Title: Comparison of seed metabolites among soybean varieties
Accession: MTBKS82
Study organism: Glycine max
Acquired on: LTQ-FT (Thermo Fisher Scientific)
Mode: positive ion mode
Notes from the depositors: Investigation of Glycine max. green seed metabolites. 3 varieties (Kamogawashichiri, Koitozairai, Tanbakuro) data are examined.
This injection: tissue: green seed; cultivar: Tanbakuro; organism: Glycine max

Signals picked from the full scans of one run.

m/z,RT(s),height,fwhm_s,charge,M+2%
1040.481,3233,1.6e3,51,-,-
873.530,3233,1.3e3,56,-,-
1124.597,3236,2.3e3,158,-,-
810.573,3236,1.7e3,35,-,-
1123.472,3236,1.2e3,53,-,-
1141.621,3236,8.8e2,22,-,-
1038.484,3238,2.0e3,64,-,-
561.820,3238,1.8e3,113,-,-
727.510,3238,1.8e3,63,-,-
435.781,3238,1.5e3,145,-,-
117.589,3238,1.1e3,37,-,-
282.282,3240,4.8e3,19,1,-
282.285,3240,3.8e3,19,1,-
282.275,3240,3.5e3,19,-,-
282.271,3240,1.9e3,19,-,-
282.288,3240,1.7e3,19,-,-
873.632,3240,1.5e3,45,-,-
1101.829,3240,1.3e3,27,-,-
189.015,3240,9.5e2,55,-,-
897.573,3240,9.3e2,38,-,-
141.138,3240,7.5e2,9,-,-
378.016,3243,2.7e3,22,-,-
1124.763,3243,2.2e3,134,-,-
141.139,3243,1.1e3,9,-,-
1134.707,3243,8.7e2,35,-,-
376.059,3243,7.1e2,38,-,-
898.631,3245,3.9e3,64,-,-
282.274,3245,3.7e3,19,-,-
282.268,3245,2.3e3,19,-,-
282.263,3245,9.1e2,17,-,-
377.032,3245,7.2e2,70,-,-
1104.706,3247,1.9e3,39,-,-
1125.716,3247,1.8e3,12,-,-
1102.635,3247,1.5e3,43,-,-
873.609,3247,1.5e3,161,-,-
1039.486,3247,1.3e3,46,-,-
382.030,3250,1.6e3,104,-,-
436.290,3250,9.8e2,78,-,-
609.319,3250,8.8e2,23,-,-
235.169,3250,8.0e2,148,-,-
694.496,3252,1.9e3,24,-,-
1123.786,3252,1.7e3,17,1,-
378.007,3252,9.3e2,62,-,-
872.476,3255,1.3e3,180,-,-
764.539,3255,1.2e3,49,-,-
1119.817,3255,1.1e3,87,-,-
885.531,3255,1.1e3,43,-,-
1140.572,3257,1.2e3,119,-,-
1103.758,3260,9.9e2,19,-,-
1041.485,3260,9.2e2,18,-,-
1125.767,3260,9.1e2,34,-,-
236.184,3263,3.8e3,139,-,-
1123.432,3263,7.1e2,40,-,-
583.415,3266,3.3e3,24,1,-
378.016,3266,2.4e3,16,-,-
1123.470,3266,1.1e3,32,-,-
885.586,3266,1.1e3,44,-,-
1123.869,3266,9.4e2,45,-,-
1139.478,3266,8.8e2,38,-,-
1124.587,3268,1.7e3,19,-,-
593.277,3268,1.6e3,16,-,-
304.634,3268,7.2e2,65,-,-
376.019,3274,2.4e3,14,-,-
378.016,3274,2.4e3,24,-,-
714.484,3274,1.5e3,49,1,-
309.998,3274,1.4e3,35,-,-
1121.730,3274,8.2e2,32,-,-
1119.695,3276,3.3e3,30,-,-
540.612,3276,1.6e3,32,-,-
1118.628,3276,1.2e3,57,-,-
714.572,3276,1.1e3,59,-,-
117.589,3276,7.4e2,35,-,-
1118.825,3279,1.4e3,24,-,-
1133.878,3279,1.1e3,32,-,-
873.633,3279,1.0e3,19,-,-
559.342,3279,9.0e2,16,-,-
714.586,3282,1.3e3,24,-,-
715.575,3282,1.0e3,32,-,-
714.518,3284,2.2e3,51,-,-
1489.081,3284,1.4e3,40,1,-
886.536,3284,9.8e2,22,-,-
654.509,3287,1.9e3,30,-,-
1133.651,3287,1.4e3,19,-,-
775.496,3287,1.1e3,30,-,-
1103.756,3287,8.5e2,19,-,-
1133.569,3287,7.2e2,19,-,-
1133.711,3290,3.3e3,27,-,-
236.185,3290,1.7e3,16,-,-
715.506,3290,1.1e3,46,-,-
1118.599,3290,7.3e2,54,-,-
613.470,3292,1.9e3,40,-,-
792.521,3292,1.6e3,46,-,-
1120.758,3292,1.5e3,60,-,-
793.524,3292,1.3e3,24,-,-
792.590,3292,1.1e3,35,-,-
613.496,3295,3.1e3,35,1,50
1146.756,3295,2.1e3,46,1,-
699.596,3295,1.4e3,35,-,-
613.432,3295,1.3e3,32,-,-
715.522,3295,1.2e3,43,-,-
792.538,3295,1.2e3,38,-,-
797.519,3295,1.2e3,27,-,-
1118.643,3295,1.1e3,21,-,-
775.512,3295,7.1e2,27,-,-
686.485,3298,1.2e3,51,-,-
306.739,3298,9.6e2,21,-,-
885.611,3298,8.0e2,54,-,-
806.578,3301,3.8e3,40,1,-
613.458,3301,2.9e3,43,1,-
792.479,3301,1.3e3,35,-,-
306.735,3301,9.0e2,30,-,-
1150.572,3301,8.5e2,24,-,-
794.569,3303,1.9e3,49,-,-
435.781,3303,1.3e3,41,-,-
1102.617,3303,1.2e3,46,-,-
1104.683,3303,1.1e3,16,-,-
1132.876,3303,9.4e2,54,1,-
1134.839,3303,9.3e2,54,-,-
793.546,3303,8.7e2,43,-,-
871.600,3306,3.4e3,82,-,-
378.016,3306,2.0e3,22,-,-
792.501,3306,1.3e3,35,-,-
380.022,3306,1.3e3,43,-,-
1134.796,3306,1.1e3,95,-,-
1133.569,3306,9.5e2,33,-,-
872.656,3306,8.5e2,43,-,-
559.353,3309,1.2e3,24,-,-
607.266,3309,1.1e3,76,-,-
775.562,3309,9.3e2,38,-,-
873.533,3309,9.1e2,62,-,-
873.557,3309,8.7e2,30,-,-
871.450,3309,8.2e2,16,-,-
189.014,3309,7.4e2,22,-,-
628.195,3311,1.8e3,11,-,-
1135.751,3311,1.8e3,54,-,-
1133.655,3311,1.3e3,60,-,-
1118.856,3311,7.9e2,35,-,-
583.415,3314,2.9e3,27,1,-
887.559,3314,1.3e3,70,-,-
1134.710,3314,1.2e3,65,-,-
1120.757,3314,1.2e3,27,-,-
1083.687,3314,1.2e3,64,-,-
885.477,3314,8.5e2,51,-,-
793.590,3314,8.3e2,38,-,-
1102.639,3317,9.1e2,27,-,-
561.835,3317,8.0e2,44,-,-
378.015,3319,2.2e3,19,-,-
1125.600,3319,1.0e3,60,-,-
378.039,3322,2.8e3,11,-,-
1119.693,3322,2.2e3,16,1,-
540.613,3322,1.8e3,38,-,-
377.044,3322,9.6e2,27,-,-
1081.612,3322,8.4e2,22,-,-
1119.822,3325,1.0e3,84,-,-
559.343,3325,9.3e2,33,-,-
1124.589,3328,1.5e3,33,-,-
1119.632,3328,8.9e2,68,-,-
885.532,3328,8.6e2,41,-,-
376.019,3330,2.6e3,33,-,-
378.030,3330,1.8e3,22,1,-
694.453,3330,1.3e3,76,-,-
117.589,3330,1.1e3,30,-,-
1125.516,3330,1.1e3,74,-,-
449.266,3330,9.5e2,19,-,-
810.441,3333,1.0e3,44,-,-
1124.439,3333,9.0e2,41,-,-
810.873,3333,8.6e2,35,-,-
873.634,3333,8.0e2,46,-,-
1119.859,3333,7.5e2,22,-,-
1123.787,3336,1.8e3,49,-,-
1118.639,3336,1.6e3,27,-,-
1126.711,3336,1.1e3,16,-,-
872.500,3336,1.0e3,44,-,-
1125.560,3336,1.0e3,77,-,-
1139.522,3336,8.3e2,46,-,-
1103.757,3341,1.0e3,14,-,-
561.842,3341,9.7e2,38,-,-
189.015,3341,8.4e2,76,-,-
304.639,3341,7.3e2,49,-,-
1124.740,3344,2.6e3,98,-,-
188.018,3344,1.1e3,44,-,-
378.065,3344,9.0e2,22,-,-
391.284,3344,8.5e2,25,-,-
236.177,3344,7.1e2,35,-,-
1124.710,3347,4.7e3,101,-,-
1123.589,3347,2.7e3,95,-,-
1123.821,3347,1.6e3,87,-,-
1123.434,3347,1.3e3,66,3,-
1133.875,3347,8.9e2,19,-,-
379.038,3350,4.9e3,44,-,-
378.016,3350,2.5e3,27,-,-
1101.640,3350,1.4e3,22,-,-
380.027,3350,1.1e3,114,-,-
1123.896,3350,7.7e2,49,-,-
810.942,3350,7.1e2,27,-,-
386.327,3352,1.8e3,22,-,-
1125.789,3352,1.2e3,35,-,-
377.041,3355,2.3e3,66,-,-
1124.512,3358,2.5e3,98,-,-
686.484,3358,1.3e3,52,-,-
